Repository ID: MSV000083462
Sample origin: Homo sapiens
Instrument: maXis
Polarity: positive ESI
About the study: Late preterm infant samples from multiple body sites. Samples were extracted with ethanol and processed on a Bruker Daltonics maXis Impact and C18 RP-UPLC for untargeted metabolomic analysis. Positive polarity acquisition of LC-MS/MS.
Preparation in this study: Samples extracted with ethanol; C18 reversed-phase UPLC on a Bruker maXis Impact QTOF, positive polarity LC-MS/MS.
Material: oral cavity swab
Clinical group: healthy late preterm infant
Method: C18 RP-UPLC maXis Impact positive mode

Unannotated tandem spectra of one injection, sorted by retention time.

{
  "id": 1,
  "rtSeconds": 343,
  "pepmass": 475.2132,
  "mass": [149.0651, 163.0811, 105.0379, 257.1094, 149.0316, 415.2022, 150.0683, 473.2706, 261.1179, 355.1831],
  "i": [100, 23, 22, 12, 10, 8, 8, 8, 6, 6]
}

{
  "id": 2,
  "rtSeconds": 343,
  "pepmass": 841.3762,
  "mass": [841.3754, 781.3509, 782.3576, 721.3291, 279.1863, 339.2065, 661.3049, 722.3289, 783.3591, 662.3055],
  "i": [100, 32, 12, 11, 7, 6, 5, 5, 3, 3]
}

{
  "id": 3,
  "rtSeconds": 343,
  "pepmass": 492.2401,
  "mass": [149.0658, 163.0813, 105.0377, 381.1082, 233.0876, 149.0288, 277.0774, 489.2978, 129.0570, 285.0781],
  "i": [100, 66, 34, 34, 34, 28, 24, 12, 12, 10]
}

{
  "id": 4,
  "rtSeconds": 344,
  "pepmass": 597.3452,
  "mass": [597.3455, 409.2338, 595.3663, 437.2298, 227.1369, 407.0691, 211.1019, 410.2366, 438.2350, 125.1014],
  "i": [100, 18, 13, 8, 7, 6, 5, 4, 3, 3]
}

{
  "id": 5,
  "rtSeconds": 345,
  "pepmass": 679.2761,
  "mass": [365.1483, 337.1169, 366.1544, 338.1211, 367.2238, 367.1532, 365.0712, 383.1863, 335.2318, 677.4127],
  "i": [100, 53, 21, 9, 3, 3, 3, 2, 2, 2]
}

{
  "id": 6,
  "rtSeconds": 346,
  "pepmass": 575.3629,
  "mass": [337.1167, 261.1197, 365.1499, 227.1357, 189.1196, 338.1210, 387.2501, 125.1002, 369.2409, 245.1479],
  "i": [100, 67, 38, 37, 26, 23, 20, 20, 15, 14]
}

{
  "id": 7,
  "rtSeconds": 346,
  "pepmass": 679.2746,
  "mass": [365.1492, 337.1177, 366.1528, 338.1192, 367.1599, 363.1922, 383.1870, 335.2330],
  "i": [100, 60, 24, 10, 5, 5, 3, 3]
}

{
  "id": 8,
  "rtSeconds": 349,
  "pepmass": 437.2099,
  "mass": [437.2088, 435.2878, 197.0214, 119.0906, 215.0319, 371.2256, 225.0623, 303.1305, 105.0355, 245.0773],
  "i": [100, 14, 3, 3, 3, 2, 2, 2, 2, 2]
}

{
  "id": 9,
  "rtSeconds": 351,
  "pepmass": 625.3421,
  "mass": [622.0508, 625.3422, 623.0545, 540.0255, 437.2293, 478.0080, 558.0394, 393.9865, 456.0027, 211.1021],
  "i": [100, 30, 27, 11, 8, 4, 4, 3, 3, 3]
}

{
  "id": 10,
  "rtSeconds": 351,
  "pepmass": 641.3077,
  "mass": [641.3064, 453.1964, 227.1368, 337.1193, 471.2065, 263.0912, 454.1978, 324.1530, 301.1080, 245.0794],
  "i": [100, 99, 85, 51, 51, 30, 25, 16, 16, 14]
}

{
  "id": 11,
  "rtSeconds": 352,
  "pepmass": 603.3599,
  "mass": [365.1489, 227.1363, 415.2488, 261.1202, 189.1198, 397.2370, 125.1011, 366.1526, 171.1075, 585.3503],
  "i": [100, 62, 43, 31, 30, 28, 23, 19, 17, 13]
}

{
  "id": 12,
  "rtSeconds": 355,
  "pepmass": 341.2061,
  "mass": [105.0379, 163.0817, 341.2055, 285.1415, 164.0839, 215.0303, 149.0658, 135.1202, 212.9914, 106.0416],
  "i": [100, 85, 25, 7, 6, 6, 6, 3, 3, 3]
}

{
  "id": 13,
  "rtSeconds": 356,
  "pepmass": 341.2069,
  "mass": [105.0379, 163.0821, 341.2073, 164.0838, 149.0639, 285.1417, 106.0387, 153.0999, 269.1447, 197.0180],
  "i": [100, 77, 34, 6, 5, 5, 4, 4, 3, 3]
}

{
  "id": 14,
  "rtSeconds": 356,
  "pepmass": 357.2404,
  "mass": [105.0373, 163.0817, 121.0331, 179.0766, 133.0703, 215.0314, 157.0923, 149.0668, 111.0860, 69.0744],
  "i": [100, 99, 65, 47, 19, 14, 12, 11, 10, 9]
}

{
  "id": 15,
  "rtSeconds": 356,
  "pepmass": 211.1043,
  "mass": [105.0382, 149.0665, 95.0530, 77.0428, 150.0688, 209.1574, 194.1380, 106.0432],
  "i": [100, 47, 10, 8, 4, 3, 2, 2]
}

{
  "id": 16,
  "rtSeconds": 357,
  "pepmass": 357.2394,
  "mass": [163.0818, 105.0387, 121.0328, 179.0777, 133.0699, 355.2964, 149.0666, 197.0198, 235.0977, 164.0874],
  "i": [100, 72, 35, 26, 14, 13, 12, 7, 6, 6]
}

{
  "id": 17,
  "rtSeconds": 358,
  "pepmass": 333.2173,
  "mass": [149.0655, 105.0376, 150.0687, 215.0318, 333.2163, 106.0431, 197.0209, 160.9957],
  "i": [100, 36, 13, 5, 4, 4, 2, 2]
}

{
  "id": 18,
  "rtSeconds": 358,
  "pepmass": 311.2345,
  "mass": [149.0656, 105.0372, 109.1061, 137.1005, 197.0202, 151.1188, 215.0284, 141.0981, 95.0530, 107.0907],
  "i": [100, 45, 12, 11, 10, 7, 7, 6, 6, 6]
}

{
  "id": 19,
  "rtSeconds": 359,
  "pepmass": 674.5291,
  "mass": [365.1489, 337.1176, 163.0818, 149.0658, 227.1368, 335.2314, 366.1552, 117.0963, 365.2443, 363.1326],
  "i": [100, 64, 16, 14, 7, 6, 6, 5, 5, 5]
}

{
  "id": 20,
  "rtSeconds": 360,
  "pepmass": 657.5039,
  "mass": [338.1208, 339.1226, 337.1183, 619.2465, 340.1274, 227.1353, 469.0642, 620.2460, 369.2083, 149.0645],
  "i": [100, 83, 65, 61, 49, 30, 28, 15, 14, 13]
}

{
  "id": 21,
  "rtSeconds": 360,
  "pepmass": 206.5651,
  "mass": [105.0378, 197.0195, 179.0093, 150.9900, 77.0417, 95.0524, 160.9961, 169.0011, 106.0411, 198.0242],
  "i": [100, 52, 39, 27, 16, 15, 14, 12, 9, 5]
}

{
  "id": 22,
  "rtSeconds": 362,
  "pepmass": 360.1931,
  "mass": [149.0654, 105.0375, 201.1552, 163.0817, 217.1529, 150.0672, 127.1186, 343.2577, 97.1053, 145.1256],
  "i": [100, 39, 26, 18, 16, 12, 11, 9, 7, 7]
}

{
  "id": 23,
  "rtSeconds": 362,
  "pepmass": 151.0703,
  "mass": [105.0391, 95.0529, 77.0421, 149.0653, 106.0422, 96.0561, 78.0455],
  "i": [100, 35, 27, 17, 16, 4, 3]
}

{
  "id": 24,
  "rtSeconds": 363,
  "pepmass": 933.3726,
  "mass": [619.2457, 620.2495, 637.2563, 621.2475, 469.0637, 638.2600, 622.2484],
  "i": [100, 35, 12, 11, 9, 4, 2]
}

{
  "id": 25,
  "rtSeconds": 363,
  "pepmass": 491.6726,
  "mass": [334.1082, 149.0652, 105.0376, 475.1226, 371.0932, 335.1112, 215.0302, 389.1041, 285.0744, 476.1257],
  "i": [100, 62, 42, 29, 13, 13, 12, 10, 9, 8]
}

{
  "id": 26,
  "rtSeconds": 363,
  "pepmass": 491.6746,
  "mass": [334.1096, 149.0658, 105.0380, 475.1249, 371.0945, 215.0313, 335.1123, 285.0760, 389.1059, 476.1282],
  "i": [100, 74, 50, 31, 15, 14, 12, 11, 10, 9]
}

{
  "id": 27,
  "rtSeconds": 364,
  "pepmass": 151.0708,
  "mass": [105.0398, 95.0533, 77.0424, 149.0659, 106.0426, 96.0569, 78.0458],
  "i": [100, 37, 26, 16, 15, 4, 3]
}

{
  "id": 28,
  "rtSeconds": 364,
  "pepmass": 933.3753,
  "mass": [619.2482, 620.2517, 637.2598, 621.2503, 469.0648, 638.2621, 622.2507],
  "i": [100, 35, 11, 10, 9, 4, 3]
}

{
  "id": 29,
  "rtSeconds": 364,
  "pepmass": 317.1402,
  "mass": [149.0658, 105.0380, 150.0694, 106.0415],
  "i": [100, 38, 10, 3]
}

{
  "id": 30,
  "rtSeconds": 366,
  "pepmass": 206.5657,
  "mass": [105.0391, 197.0196, 179.0104, 95.0532, 150.9901, 160.9972, 169.0025, 77.0429, 151.9938, 117.0065],
  "i": [100, 50, 33, 27, 23, 14, 14, 12, 6, 6]
}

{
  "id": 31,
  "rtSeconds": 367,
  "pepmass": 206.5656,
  "mass": [105.0385, 197.0210, 179.0101, 95.0541, 150.9897, 169.0009, 160.9974, 77.0431, 117.0059, 132.9770],
  "i": [100, 55, 34, 26, 20, 15, 15, 11, 6, 4]
}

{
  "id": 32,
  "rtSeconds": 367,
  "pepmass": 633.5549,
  "mass": [149.0662, 281.2596, 299.2710, 337.1183, 150.0690, 263.2453, 245.2365, 334.1126, 282.2616, 283.0409],
  "i": [100, 15, 14, 12, 10, 9, 6, 4, 4, 4]
}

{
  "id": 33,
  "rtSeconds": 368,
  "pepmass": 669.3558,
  "mass": [373.2418, 391.2518, 374.2446, 669.3599, 355.2285, 392.2562, 371.2228, 353.0912, 337.1200, 149.0660],
  "i": [100, 33, 21, 15, 11, 7, 7, 6, 5, 4]
}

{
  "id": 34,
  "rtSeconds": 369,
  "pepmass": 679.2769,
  "mass": [365.1510, 337.1179, 366.1523, 338.1196, 677.4688, 367.1574],
  "i": [100, 52, 23, 9, 4, 3]
}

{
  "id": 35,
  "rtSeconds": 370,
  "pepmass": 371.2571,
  "mass": [125.1016, 149.0663, 245.0796, 97.1054, 263.0907, 105.0378, 371.2597, 189.1168, 171.1079, 227.0695],
  "i": [100, 90, 70, 56, 51, 36, 35, 30, 21, 21]
}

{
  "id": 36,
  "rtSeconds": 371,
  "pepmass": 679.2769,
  "mass": [365.1501, 337.1176, 366.1535, 338.1213, 367.1590, 677.4634, 391.1003, 383.1900],
  "i": [100, 53, 23, 10, 4, 2, 2, 2]
}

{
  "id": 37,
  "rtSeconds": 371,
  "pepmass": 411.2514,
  "mass": [411.2516, 133.0689, 149.0672, 105.0367, 239.0086, 245.0785],
  "i": [100, 17, 14, 12, 5, 4]
}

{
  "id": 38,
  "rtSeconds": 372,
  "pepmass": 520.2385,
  "mass": [149.0658, 150.0690, 105.0380, 193.0930, 337.1400, 184.0813, 271.0822, 99.0474],
  "i": [100, 10, 10, 8, 4, 3, 3, 3]
}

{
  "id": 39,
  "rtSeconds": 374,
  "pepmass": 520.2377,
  "mass": [184.0807, 149.0654, 105.0381, 150.0694, 185.0842, 125.0054, 86.0992, 193.0943, 517.3310, 373.2404],
  "i": [100, 57, 8, 7, 6, 4, 3, 3, 2, 2]
}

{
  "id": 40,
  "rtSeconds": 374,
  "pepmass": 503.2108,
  "mass": [149.0654, 105.0382, 150.0683, 282.0963, 373.2394, 371.2036, 163.0807, 285.0773, 501.3554, 389.2213],
  "i": [100, 25, 13, 13, 10, 8, 8, 7, 7, 7]
}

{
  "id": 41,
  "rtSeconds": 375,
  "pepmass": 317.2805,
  "mass": [149.0657, 105.0378, 150.0695, 106.0414],
  "i": [100, 38, 11, 3]
}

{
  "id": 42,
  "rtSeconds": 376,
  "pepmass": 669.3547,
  "mass": [373.2403, 337.1175, 391.2525, 355.2306, 669.3596, 371.2259, 374.2450, 353.2128, 392.2578, 247.0952],
  "i": [100, 37, 34, 26, 24, 22, 16, 8, 7, 7]
}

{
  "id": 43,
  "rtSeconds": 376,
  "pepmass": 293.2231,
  "mass": [293.2234, 215.0312, 105.0380, 151.1185, 197.0197, 165.1362, 95.0521, 179.0056, 149.0652, 179.1516],
  "i": [100, 29, 28, 21, 13, 12, 10, 8, 7, 5]
}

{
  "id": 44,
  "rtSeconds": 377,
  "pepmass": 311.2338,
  "mass": [149.0657, 105.0380, 293.2229, 141.0006, 109.1071, 247.2152, 107.0896, 95.0518, 294.2238, 122.9883],
  "i": [100, 43, 20, 6, 3, 3, 3, 2, 2, 2]
}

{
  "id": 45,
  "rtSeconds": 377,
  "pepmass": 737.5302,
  "mass": [737.5308, 734.3508, 337.1208, 674.3195, 421.2024, 421.2681, 149.0631, 427.2182, 735.3516, 327.1696],
  "i": [100, 7, 4, 3, 2, 2, 2, 2, 2, 2]
}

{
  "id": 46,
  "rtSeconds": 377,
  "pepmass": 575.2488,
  "mass": [337.1175, 261.1201, 338.1199, 365.1525, 262.1226, 339.1251, 337.2487, 366.1564, 259.1053],
  "i": [100, 48, 17, 10, 7, 3, 3, 3, 2]
}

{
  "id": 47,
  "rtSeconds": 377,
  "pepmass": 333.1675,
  "mass": [149.0658, 105.0380, 150.0697, 215.0316, 197.0197, 106.0425],
  "i": [100, 33, 11, 6, 3, 2]
}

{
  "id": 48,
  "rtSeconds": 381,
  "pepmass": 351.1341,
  "mass": [351.1341, 105.0370, 197.0221, 215.0311, 149.0662, 151.1177, 349.2208, 165.0980, 95.0559, 127.0793],
  "i": [100, 18, 14, 13, 9, 9, 7, 7, 6, 6]
}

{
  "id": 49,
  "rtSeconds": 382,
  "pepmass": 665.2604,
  "mass": [351.1337, 337.1177, 352.1371, 338.1214, 369.2102, 353.1388],
  "i": [100, 60, 23, 12, 4, 3]
}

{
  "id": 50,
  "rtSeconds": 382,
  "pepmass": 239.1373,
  "mass": [105.0382, 163.0821, 215.0300, 197.0212, 106.0398, 77.0421, 95.0517, 150.9880, 149.0614, 135.1232],
  "i": [100, 28, 11, 7, 7, 6, 5, 4, 3, 3]
}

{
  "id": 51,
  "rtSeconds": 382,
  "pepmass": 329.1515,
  "mass": [149.0659, 163.0824, 105.0380, 119.0542, 150.0686, 164.0853],
  "i": [100, 41, 32, 31, 5, 4]
}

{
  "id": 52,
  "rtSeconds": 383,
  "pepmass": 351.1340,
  "mass": [351.1346, 149.0685, 215.0344, 105.0393, 163.0810, 197.0204, 119.0555, 329.2166, 349.1876, 179.0093],
  "i": [100, 12, 8, 8, 6, 5, 5, 5, 5, 4]
}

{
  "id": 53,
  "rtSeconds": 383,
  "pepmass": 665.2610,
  "mass": [351.1341, 337.1179, 352.1380, 338.1208, 353.1388],
  "i": [100, 74, 20, 14, 3]
}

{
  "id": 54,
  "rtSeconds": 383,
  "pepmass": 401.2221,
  "mass": [401.2220, 149.0659, 345.1574, 105.0379, 215.0320, 197.0193, 399.3292, 163.0816, 346.1632, 285.0736],
  "i": [100, 51, 41, 41, 27, 24, 17, 14, 10, 9]
}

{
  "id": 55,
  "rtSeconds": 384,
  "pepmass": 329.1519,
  "mass": [149.0657, 163.0823, 105.0378, 119.0541, 150.0691, 164.0855, 120.0577, 215.0323, 106.0406],
  "i": [100, 38, 30, 27, 4, 3, 3, 2, 2]
}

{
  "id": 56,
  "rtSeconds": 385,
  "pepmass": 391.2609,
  "mass": [391.2612, 105.0381, 215.0298, 285.0764, 149.0681, 151.1194, 197.0192, 353.2118, 227.0648, 137.0033],
  "i": [100, 12, 11, 7, 6, 5, 4, 4, 4, 4]
}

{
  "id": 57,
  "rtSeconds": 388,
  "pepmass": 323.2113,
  "mass": [137.0056, 155.0173, 109.0094, 211.0810, 138.0082],
  "i": [100, 13, 10, 4, 3]
}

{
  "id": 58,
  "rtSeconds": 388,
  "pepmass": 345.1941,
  "mass": [345.1945, 105.0382, 163.0818, 289.1297, 233.0658, 164.0860, 215.0521, 290.1287, 149.0667, 106.0407],
  "i": [100, 82, 78, 48, 17, 12, 10, 5, 5, 5]
}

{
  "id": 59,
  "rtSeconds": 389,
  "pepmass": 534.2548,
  "mass": [149.0660, 150.0693, 105.0381, 193.0937, 113.0643, 351.1581],
  "i": [100, 11, 10, 9, 4, 3]
}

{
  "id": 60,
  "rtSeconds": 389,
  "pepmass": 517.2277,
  "mass": [149.0658, 105.0379, 150.0694, 193.0932, 113.0645, 233.0874, 351.1565],
  "i": [100, 12, 11, 6, 3, 2, 2]
}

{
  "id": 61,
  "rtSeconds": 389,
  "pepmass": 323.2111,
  "mass": [137.0055, 109.0096, 155.0166, 138.0088, 211.0817],
  "i": [100, 13, 13, 3, 2]
}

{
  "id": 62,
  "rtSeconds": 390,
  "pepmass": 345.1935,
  "mass": [105.0379, 163.0825, 345.1950, 289.1286, 164.0853, 233.0631, 149.0682, 106.0416, 215.0291, 215.0530],
  "i": [100, 88, 37, 24, 10, 5, 4, 4, 3, 3]
}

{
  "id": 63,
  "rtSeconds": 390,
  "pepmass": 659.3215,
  "mass": [345.1937, 337.1177, 346.1964, 289.1283, 365.1492, 347.2028],
  "i": [100, 14, 13, 6, 2, 2]
}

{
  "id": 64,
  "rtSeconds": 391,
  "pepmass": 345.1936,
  "mass": [105.0380, 163.0821, 106.0419, 164.0855, 345.1923, 95.0528, 149.0673, 289.1313, 179.0073, 215.0300],
  "i": [100, 71, 12, 10, 10, 5, 4, 4, 3, 3]
}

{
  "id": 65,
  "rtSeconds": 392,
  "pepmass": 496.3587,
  "mass": [184.0809, 104.1117, 496.3601, 185.0834, 261.1184, 125.0047, 478.3487, 285.0751, 105.0387, 86.1001],
  "i": [100, 18, 17, 7, 6, 5, 5, 4, 4, 4]
}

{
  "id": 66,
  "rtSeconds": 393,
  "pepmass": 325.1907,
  "mass": [156.9962, 138.9845, 98.9883, 110.9891, 137.0063, 213.0604, 215.0303, 105.0378, 197.0191, 155.0186],
  "i": [100, 63, 46, 26, 20, 14, 6, 6, 5, 4]
}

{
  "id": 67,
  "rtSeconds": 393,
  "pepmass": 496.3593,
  "mass": [184.0809, 496.3597, 104.1116, 261.1234, 125.0061, 185.0846, 86.1001, 313.2885, 105.0387, 267.0629],
  "i": [100, 27, 23, 16, 9, 8, 8, 7, 7, 5]
}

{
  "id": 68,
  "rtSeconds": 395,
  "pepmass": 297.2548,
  "mass": [215.0327, 105.0380, 197.0206, 179.0070, 160.9990, 233.0441, 282.2945, 149.0651, 285.0770, 95.0540],
  "i": [100, 62, 52, 29, 14, 12, 12, 10, 9, 9]
}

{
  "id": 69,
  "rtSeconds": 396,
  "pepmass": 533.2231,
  "mass": [503.1585, 105.0382, 362.1431, 163.0824, 504.1619, 521.1696, 363.1456, 215.0315, 399.1290, 164.0857],
  "i": [100, 85, 82, 74, 30, 14, 13, 11, 9, 8]
}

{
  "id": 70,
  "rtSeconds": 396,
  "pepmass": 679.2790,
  "mass": [337.1187, 365.1513, 338.1222, 366.1542, 335.2041, 353.2138, 339.1255],
  "i": [100, 59, 21, 14, 3, 3, 2]
}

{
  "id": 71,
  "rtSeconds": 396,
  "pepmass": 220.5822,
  "mass": [105.0390, 215.0323, 197.0213, 150.9904, 179.0089, 169.0020, 95.0533, 160.9971, 77.0430, 216.0356],
  "i": [100, 86, 63, 50, 33, 31, 21, 15, 9, 8]
}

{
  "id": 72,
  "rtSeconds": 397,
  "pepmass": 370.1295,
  "mass": [105.0383, 163.0825, 253.0267, 209.0351, 150.9907, 106.0419, 164.0863, 212.9924, 95.0527, 191.0229],
  "i": [100, 43, 18, 13, 7, 6, 5, 5, 5, 5]
}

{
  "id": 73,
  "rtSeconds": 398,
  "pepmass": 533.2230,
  "mass": [105.0382, 503.1577, 163.0822, 362.1427, 504.1606, 215.0309, 521.1689, 106.0419, 399.1281, 164.0858],
  "i": [100, 87, 71, 58, 25, 15, 10, 10, 10, 8]
}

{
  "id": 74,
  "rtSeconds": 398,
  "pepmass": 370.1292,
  "mass": [105.0383, 163.0828, 253.0269, 209.0359, 150.9908, 95.0528, 106.0397, 164.0885, 231.0086, 212.9966],
  "i": [100, 45, 14, 10, 7, 7, 6, 5, 4, 4]
}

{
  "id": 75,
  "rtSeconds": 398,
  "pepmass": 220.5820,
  "mass": [215.0315, 105.0388, 197.0210, 150.9909, 179.0079, 169.0016, 95.0528, 160.9984, 77.0405, 106.0420],
  "i": [100, 86, 54, 43, 30, 23, 14, 11, 9, 8]
}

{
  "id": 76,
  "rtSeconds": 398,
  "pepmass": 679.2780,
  "mass": [337.1182, 365.1508, 338.1215, 366.1545, 339.1247],
  "i": [100, 60, 20, 13, 2]
}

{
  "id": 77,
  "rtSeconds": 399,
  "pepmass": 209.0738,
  "mass": [105.0389, 149.0654, 95.0529, 179.0085, 197.0205, 150.0692, 106.0426],
  "i": [100, 49, 19, 7, 6, 6, 4]
}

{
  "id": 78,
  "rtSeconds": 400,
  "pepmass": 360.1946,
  "mass": [163.0822, 105.0381, 164.0851, 106.0407, 197.0205, 215.0309, 149.0632, 147.1216, 165.0845, 179.0093],
  "i": [100, 78, 12, 7, 4, 4, 3, 3, 2, 2]
}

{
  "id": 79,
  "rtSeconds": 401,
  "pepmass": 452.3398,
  "mass": [155.0769, 163.1395, 145.1289, 157.0929, 317.2087, 89.0636, 173.0892, 217.1166, 111.0480, 255.1684],
  "i": [100, 44, 26, 25, 21, 19, 18, 17, 13, 11]
}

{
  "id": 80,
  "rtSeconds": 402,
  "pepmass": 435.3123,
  "mass": [155.0768, 163.1400, 111.0487, 89.0639, 157.0922, 145.1282, 156.0815, 217.1164, 173.0877, 317.2105],
  "i": [100, 22, 19, 17, 16, 14, 12, 11, 10, 8]
}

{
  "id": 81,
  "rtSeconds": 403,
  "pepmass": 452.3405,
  "mass": [155.0768, 105.0387, 317.2108, 163.1380, 149.0675, 145.1283, 295.0851, 173.0877, 157.0918, 217.1157],
  "i": [100, 68, 47, 38, 35, 27, 26, 23, 23, 22]
}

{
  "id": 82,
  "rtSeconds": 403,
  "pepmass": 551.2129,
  "mass": [149.0660, 105.0383, 150.0694, 193.0940, 163.0818, 333.1086],
  "i": [100, 11, 9, 6, 4, 2]
}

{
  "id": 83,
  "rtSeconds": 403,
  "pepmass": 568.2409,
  "mass": [149.0658, 193.0947, 105.0382, 150.0693, 233.0895, 381.1101, 227.1849, 163.0805, 451.1481],
  "i": [100, 13, 13, 11, 6, 3, 3, 3, 2]
}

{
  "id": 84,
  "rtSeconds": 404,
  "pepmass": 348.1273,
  "mass": [105.0378, 106.0413, 163.0818, 149.0667, 164.0855, 215.0329, 197.0210, 165.0879, 107.0435, 179.0066],
  "i": [100, 30, 30, 28, 27, 26, 16, 14, 9, 8]
}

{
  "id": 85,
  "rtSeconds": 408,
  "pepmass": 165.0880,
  "mass": [105.0399, 95.0538, 77.0428, 106.0424, 96.0568, 78.0467],
  "i": [100, 36, 24, 15, 3, 3]
}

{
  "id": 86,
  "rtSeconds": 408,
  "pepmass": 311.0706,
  "mass": [149.0661, 105.0385, 215.0320, 150.9898, 169.0031, 179.0112, 197.0219, 212.9912, 253.0286, 141.1346],
  "i": [100, 76, 28, 27, 18, 11, 10, 10, 9, 6]
}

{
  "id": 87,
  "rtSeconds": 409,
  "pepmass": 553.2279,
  "mass": [553.2277, 333.1079, 431.1859, 163.0835, 149.0670, 105.0391, 334.1137, 432.1912, 106.0541, 334.0299],
  "i": [100, 27, 14, 8, 8, 8, 4, 4, 2, 1]
}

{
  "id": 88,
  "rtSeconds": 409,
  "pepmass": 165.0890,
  "mass": [105.0400, 95.0537, 77.0430, 106.0432, 96.0565],
  "i": [100, 35, 23, 14, 4]
}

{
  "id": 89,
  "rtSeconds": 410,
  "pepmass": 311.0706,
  "mass": [149.0663, 105.0395, 150.9892, 215.0328, 169.0014, 253.0263, 197.0251, 179.0087, 212.9913, 209.0335],
  "i": [100, 66, 24, 20, 19, 12, 11, 10, 10, 7]
}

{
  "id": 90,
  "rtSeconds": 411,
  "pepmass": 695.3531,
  "mass": [163.0826, 353.1924, 677.3439, 311.0705, 335.1806, 105.0383, 678.3472, 415.1020, 354.1954, 695.3517],
  "i": [100, 92, 66, 41, 37, 26, 26, 26, 20, 18]
}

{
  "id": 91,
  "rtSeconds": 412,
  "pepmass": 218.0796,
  "mass": [105.0395, 150.9913, 215.0316, 169.0015, 197.0211, 179.0088, 95.0530, 160.9984, 106.0434, 212.9913],
  "i": [100, 66, 58, 38, 35, 24, 22, 18, 15, 12]
}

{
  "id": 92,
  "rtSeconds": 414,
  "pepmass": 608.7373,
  "mass": [133.0915, 89.0641, 247.2165, 605.4459, 177.1204, 144.0835, 451.2482, 291.2453, 121.0702, 407.2230],
  "i": [100, 75, 72, 67, 60, 46, 44, 44, 41, 36]
}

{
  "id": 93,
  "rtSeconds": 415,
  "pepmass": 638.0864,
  "mass": [337.2197, 133.0920, 247.2164, 355.2303, 89.0642, 177.1192, 338.2210, 451.2497, 166.0981, 144.0835],
  "i": [100, 50, 39, 31, 29, 25, 22, 21, 19, 19]
}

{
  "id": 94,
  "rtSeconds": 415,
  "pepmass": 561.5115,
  "mass": [561.5104, 133.0919, 89.0645, 121.0697, 247.2173, 177.1204, 451.2466, 124.0864, 291.2431, 495.2778],
  "i": [100, 54, 36, 34, 29, 26, 21, 16, 16, 15]
}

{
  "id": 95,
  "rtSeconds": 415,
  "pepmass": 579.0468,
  "mass": [133.0922, 89.0647, 247.2173, 177.1205, 121.0701, 451.2500, 407.2222, 166.0990, 291.2456, 144.0839],
  "i": [100, 83, 63, 53, 43, 39, 37, 36, 30, 28]
}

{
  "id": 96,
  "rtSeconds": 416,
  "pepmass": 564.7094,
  "mass": [561.4231, 133.0923, 89.0643, 177.1208, 247.2168, 562.4236, 121.0707, 561.5129, 562.5150, 451.2491],
  "i": [100, 95, 67, 60, 57, 53, 52, 52, 44, 43]
}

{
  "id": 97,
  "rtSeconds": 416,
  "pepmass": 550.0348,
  "mass": [133.0921, 89.0646, 121.0708, 247.2174, 177.1203, 451.2502, 407.2220, 291.2458, 144.0840, 495.2769],
  "i": [100, 71, 59, 57, 50, 47, 46, 35, 31, 30]
}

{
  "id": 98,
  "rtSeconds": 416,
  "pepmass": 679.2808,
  "mass": [365.1526, 337.1205, 366.1563, 133.0928, 338.1230, 247.2180, 291.2437, 89.0643, 177.1193, 337.2193],
  "i": [100, 43, 20, 10, 7, 6, 4, 4, 4, 4]
}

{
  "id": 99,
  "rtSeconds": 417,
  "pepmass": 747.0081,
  "mass": [133.0931, 247.2183, 89.0648, 177.1215, 291.2473, 121.0713, 166.0993, 144.0853, 451.2533, 221.1500],
  "i": [100, 58, 51, 51, 50, 22, 22, 21, 19, 18]
}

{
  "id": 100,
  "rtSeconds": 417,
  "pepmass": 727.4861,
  "mass": [133.0930, 247.2186, 724.4642, 177.1218, 291.2469, 89.0651, 724.9685, 144.0853, 166.0998, 725.4765],
  "i": [100, 62, 51, 50, 47, 46, 41, 26, 24, 24]
}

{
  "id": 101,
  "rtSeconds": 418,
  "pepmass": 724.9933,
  "mass": [133.0931, 247.2192, 177.1218, 291.2474, 89.0649, 144.0853, 451.2539, 165.1000, 166.0984, 121.0714],
  "i": [100, 63, 56, 53, 50, 28, 24, 23, 23, 22]
}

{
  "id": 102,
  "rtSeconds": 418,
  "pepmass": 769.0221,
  "mass": [133.0934, 247.2189, 177.1215, 89.0648, 291.2472, 166.0998, 144.0853, 451.2537, 121.0711, 407.2264],
  "i": [100, 59, 55, 52, 51, 29, 24, 23, 19, 18]
}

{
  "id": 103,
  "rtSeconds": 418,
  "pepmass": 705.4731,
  "mass": [365.1552, 133.0931, 247.2181, 702.4499, 702.9525, 177.1216, 89.0650, 291.2471, 366.1584, 703.4554],
  "i": [100, 48, 36, 35, 29, 26, 23, 23, 18, 16]
}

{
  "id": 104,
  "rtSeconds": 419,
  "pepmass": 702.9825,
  "mass": [133.0938, 247.2201, 365.1572, 89.0653, 177.1226, 291.2482, 121.0721, 144.0858, 451.2545, 166.1005],
  "i": [100, 66, 58, 55, 45, 43, 26, 25, 23, 21]
}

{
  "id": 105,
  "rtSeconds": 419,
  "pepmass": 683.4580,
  "mass": [683.4479, 133.0936, 680.4388, 680.9408, 247.2200, 177.1227, 89.0653, 291.2486, 121.0723, 681.4434],
  "i": [100, 13, 13, 10, 9, 7, 7, 6, 4, 4]
}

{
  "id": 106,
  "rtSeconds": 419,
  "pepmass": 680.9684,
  "mass": [365.1565, 133.0940, 247.2197, 337.1235, 291.2491, 89.0654, 177.1225, 144.0858, 366.1608, 121.0722],
  "i": [100, 72, 51, 45, 41, 38, 36, 23, 22, 20]
}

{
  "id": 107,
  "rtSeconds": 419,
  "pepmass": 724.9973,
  "mass": [133.0937, 247.2206, 177.1225, 89.0653, 291.2487, 144.0861, 166.1009, 121.0725, 407.2260, 165.1011],
  "i": [100, 61, 50, 49, 49, 36, 26, 24, 23, 22]
}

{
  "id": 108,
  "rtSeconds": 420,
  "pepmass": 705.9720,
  "mass": [705.9638, 365.1561, 133.0939, 702.4530, 702.9578, 247.2199, 366.1598, 177.1224, 291.2491, 89.0655],
  "i": [100, 39, 14, 11, 10, 10, 9, 9, 9, 8]
}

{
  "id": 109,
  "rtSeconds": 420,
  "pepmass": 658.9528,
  "mass": [133.0935, 247.2192, 89.0650, 177.1220, 291.2491, 121.0715, 144.0853, 451.2541, 407.2260, 166.0995],
  "i": [100, 76, 67, 52, 51, 37, 30, 30, 26, 25]
}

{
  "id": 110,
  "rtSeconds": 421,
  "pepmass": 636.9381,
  "mass": [133.0939, 247.2193, 89.0652, 177.1219, 291.2482, 144.0856, 121.0716, 407.2253, 451.2541, 147.0885],
  "i": [100, 78, 61, 49, 44, 39, 34, 28, 28, 26]
}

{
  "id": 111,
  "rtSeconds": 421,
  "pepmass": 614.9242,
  "mass": [133.0936, 247.2189, 89.0652, 177.1223, 121.0717, 291.2481, 451.2544, 144.0853, 407.2250, 165.1004],
  "i": [100, 74, 58, 49, 44, 43, 31, 27, 25, 25]
}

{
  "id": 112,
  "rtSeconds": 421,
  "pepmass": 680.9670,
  "mass": [365.1562, 337.1231, 133.0939, 366.1595, 247.2191, 89.0647, 177.1224, 291.2475, 338.1268, 144.0854],
  "i": [100, 44, 24, 23, 16, 15, 12, 12, 9, 8]
}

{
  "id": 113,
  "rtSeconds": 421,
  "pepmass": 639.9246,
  "mass": [639.9197, 133.0936, 636.9108, 636.4088, 247.2195, 89.0654, 177.1221, 637.4157, 291.2490, 121.0722],
  "i": [100, 15, 15, 14, 10, 9, 8, 7, 6, 5]
}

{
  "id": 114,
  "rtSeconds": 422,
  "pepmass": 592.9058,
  "mass": [133.0930, 247.2182, 89.0646, 121.0707, 177.1212, 291.2453, 144.0847, 407.2227, 451.2513, 166.0993],
  "i": [100, 82, 59, 55, 53, 52, 39, 33, 30, 28]
}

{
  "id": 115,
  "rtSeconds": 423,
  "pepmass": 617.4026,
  "mass": [617.4005, 614.3907, 614.8947, 319.2393, 133.0928, 247.2177, 540.0307, 89.0643, 615.3932, 291.2451],
  "i": [100, 19, 12, 11, 10, 8, 8, 7, 7, 6]
}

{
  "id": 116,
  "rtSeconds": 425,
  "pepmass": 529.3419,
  "mass": [529.3410, 526.3329, 526.8340, 133.0921, 89.0645, 527.3360, 121.0707, 247.2159, 291.2469, 147.0878],
  "i": [100, 20, 17, 10, 9, 9, 8, 6, 5, 5]
}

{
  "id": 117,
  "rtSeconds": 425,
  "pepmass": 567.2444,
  "mass": [567.2439, 347.1254, 445.2010, 133.0921, 89.0648, 233.0872, 121.0708, 348.1263, 177.1196, 446.2018],
  "i": [100, 24, 14, 7, 4, 4, 4, 4, 3, 3]
}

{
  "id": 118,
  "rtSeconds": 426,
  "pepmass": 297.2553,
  "mass": [183.1465, 169.1669, 95.0898, 251.2478, 109.1064, 81.0741, 184.1496, 121.1069, 215.0324, 105.0385],
  "i": [100, 28, 26, 17, 15, 12, 9, 8, 8, 6]
}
